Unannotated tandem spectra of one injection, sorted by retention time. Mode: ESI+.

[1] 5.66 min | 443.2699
mz,intensity
398.3407,100
399.3440,27

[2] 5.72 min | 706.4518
mz,intensity
704.4374,1
706.4519,100

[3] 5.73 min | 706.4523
mz,intensity
704.4330,1
706.4517,100

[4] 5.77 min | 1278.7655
mz,intensity
852.5099,100
853.5120,47
854.5137,17
855.5222,4

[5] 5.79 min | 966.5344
mz,intensity
145.0490,7
147.0644,6
163.0580,5
271.2035,16
381.3116,11
399.3246,14
400.3293,4
413.3024,22
414.3062,6
415.3185,13
417.3347,7
597.3996,6
852.5084,100
853.5110,57
854.5145,14
883.4670,32
884.4678,18
885.4753,7

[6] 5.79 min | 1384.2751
mz,intensity
852.5103,100
853.5122,53
854.5137,14
855.5173,4

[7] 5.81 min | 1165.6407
mz,intensity
852.5080,100
853.5129,54
854.5136,17

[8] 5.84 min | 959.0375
mz,intensity
145.0494,8
147.0663,7
163.0611,12
271.2416,7
277.2152,9
293.1221,5
295.2261,15
325.1099,10
413.3021,21
560.3903,9
575.3591,7
852.5094,100
853.5137,48
854.5125,17
867.4716,72
868.4740,38
869.4834,18
870.4904,6

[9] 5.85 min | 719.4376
mz,intensity
86.0992,16
129.1022,19
141.1021,16
169.0966,37
187.1432,32
201.1216,14
215.1385,27
229.1172,14
245.1863,32
252.1332,100
270.1428,39
287.0967,23
400.1793,21
412.2936,16
485.2711,19
514.3245,26
588.3394,20
698.3796,18

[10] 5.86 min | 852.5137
mz,intensity
850.4935,1
852.5136,100

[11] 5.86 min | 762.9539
mz,intensity
86.0977,25
129.1015,17
169.0967,40
173.1281,74
187.1435,53
201.1227,25
215.1379,26
245.1859,37
252.1336,100
270.1443,64
365.2170,20
383.2260,15
412.2909,15
469.2027,16
514.3212,52
515.3256,18
631.8605,23
640.8608,15

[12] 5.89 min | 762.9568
mz,intensity
86.0986,24
120.0822,18
129.1003,30
169.0961,50
173.1288,85
187.1433,48
201.1244,18
215.1401,20
245.1867,73
252.1343,100
270.1429,48
365.2168,29
412.2928,19
469.2058,22
496.3141,18
514.3283,48
640.8569,28
641.3653,16

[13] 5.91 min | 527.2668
mz,intensity
110.0722,33
120.0817,100
121.0849,11
129.1026,6
166.0870,28
173.1284,36
186.1281,7
217.1337,24
245.1288,12
253.0939,26
265.1565,5
338.1820,11
354.6529,7
368.1192,10
385.1486,6
414.1892,5
422.2014,8
514.2458,6

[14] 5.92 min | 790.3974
mz,intensity
110.0725,32
120.0830,28
173.1292,49
201.1225,20
217.1343,65
219.1474,20
245.1290,100
265.1548,38
338.1841,23
344.1964,44
509.2776,60
510.2796,26
528.2444,32
651.3160,20
658.3224,20
707.8557,42
708.3588,20
790.3951,33

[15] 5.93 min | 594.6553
mz,intensity
120.0814,41
129.1023,54
214.1187,13
217.1344,76
218.1488,40
219.1506,34
230.0784,14
233.1653,15
245.1290,100
246.1331,21
247.1443,32
329.1460,16
344.1971,55
373.1749,12
411.2511,14
463.2701,19
491.2684,26
492.2662,15

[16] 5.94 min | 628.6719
mz,intensity
120.0811,33
129.1025,51
173.1283,100
174.1320,10
201.1225,32
217.1330,60
218.1478,36
219.1494,19
230.0768,15
245.1278,82
246.1310,14
247.1423,22
344.1963,50
345.1981,11
411.2480,14
463.2697,13
491.2640,24
602.2420,11

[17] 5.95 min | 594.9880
mz,intensity
84.0822,19
86.1001,22
110.0703,24
120.0810,71
129.1022,65
214.1187,20
217.1324,93
218.1474,66
219.1491,42
235.1085,25
245.1277,100
247.1435,40
329.1438,26
344.1964,80
411.2483,22
463.2703,22
491.2643,42
492.2689,26

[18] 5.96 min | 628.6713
mz,intensity
84.0828,13
120.0816,41
129.1023,71
173.1283,100
201.1228,32
217.1331,56
218.1473,37
219.1486,24
230.0764,17
233.1637,12
245.1276,78
247.1434,29
331.2318,13
344.1956,57
345.1978,14
411.2483,17
463.2704,16
491.2636,35

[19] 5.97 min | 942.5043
mz,intensity
120.0810,5
129.1013,13
173.1267,11
201.1228,8
217.1320,5
218.1496,11
245.1274,6
344.1949,7
478.3002,6
894.5148,5
895.5186,7
938.5091,64
939.5133,100
940.5153,54
942.5024,43

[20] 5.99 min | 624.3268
mz,intensity
120.0811,6
129.1024,11
173.1278,13
201.1235,4
217.1320,9
218.1479,5
219.1494,4
245.1272,9
344.1940,6
475.9927,4
477.9873,6
540.0051,13
558.0169,4
622.0287,100

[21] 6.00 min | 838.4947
mz,intensity
838.4946,100

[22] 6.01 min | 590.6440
mz,intensity
86.0977,57
120.0802,67
129.1021,100
166.0881,24
187.1062,22
215.1024,22
217.1339,64
218.1483,73
219.1492,46
226.1185,34
233.1663,34
245.1271,98
247.1412,40
344.1958,85
411.2511,21
411.7526,27
474.1791,36
491.2625,36

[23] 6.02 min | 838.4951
mz,intensity
120.0823,1
127.0442,1
129.1023,1
145.0497,1
217.1320,1
245.1263,1
315.1965,1
838.4933,100

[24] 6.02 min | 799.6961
mz,intensity
86.0979,13
129.1031,14
136.0759,15
183.1483,21
185.1648,93
186.1676,13
199.1080,33
211.1424,17
213.1586,100
214.1620,15
227.1026,71
326.1704,24
326.2421,14
399.2582,12
718.1360,14
718.3837,19
718.6342,17
746.6528,11

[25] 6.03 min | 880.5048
mz,intensity
86.0960,4
120.0800,4
147.0443,4
271.0599,78
272.0627,16
293.1023,4
433.1103,16
434.1126,3
725.2063,16
726.2202,4
747.2139,3
852.5103,48
853.5137,23
854.5103,7
855.4975,3
880.5050,100

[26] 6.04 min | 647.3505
mz,intensity
120.0809,100
121.0847,22
129.1018,36
138.1269,18
166.0860,83
217.1333,67
245.1270,55
246.1279,18
263.1014,19
265.1535,29
341.2706,19
369.2617,22
470.3040,18
569.3762,23
576.8055,19
585.8081,54
586.3141,29
645.3452,21

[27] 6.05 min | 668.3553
mz,intensity
84.0827,27
120.0815,51
129.1023,100
136.0752,73
217.1322,55
218.1483,67
219.1485,26
233.1614,18
237.1340,21
244.1284,21
245.1275,79
247.1416,34
254.1615,24
344.1955,48
394.2109,21
411.2492,23
491.2656,27
577.3705,22

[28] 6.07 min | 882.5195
mz,intensity
120.0795,1
129.1036,1
244.1355,1
245.1234,1
271.0589,1
880.5001,2
882.5189,100

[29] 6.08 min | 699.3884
mz,intensity
84.0817,24
86.0993,34
120.0835,43
129.1011,100
173.1283,23
185.1641,93
201.1197,65
213.1599,75
217.1316,59
218.1473,41
240.1366,25
245.1283,82
296.1961,22
344.1935,45
373.1801,25
411.2468,44
491.2630,29
492.2602,22

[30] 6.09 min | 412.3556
mz,intensity
112.1136,17
135.1164,5
163.0421,5
167.0757,4
179.0459,7
186.0573,6
186.1278,5
187.0906,4
187.1519,4
201.1067,4
201.1659,4
225.1015,5
253.2409,4
301.1921,4
339.0708,4
385.0771,4
410.3090,9
412.3550,100

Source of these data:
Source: Solanum tuberosum
Acquired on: maXis Impact
Study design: Metabolites of potato tubers were profiled by C18 LC-MS/MS in positive mode. Six potato types with white, red or purple flesh were compared after six processing methods (raw, baked, fried, chipped, microwaved, steamed), with three replicates each.
Sample: method: C18 reversed-phase, positive polarity, maXis Impact; flesh color: Red; material: potato tuber; treatment: Microwaved; strain: All Red
Title: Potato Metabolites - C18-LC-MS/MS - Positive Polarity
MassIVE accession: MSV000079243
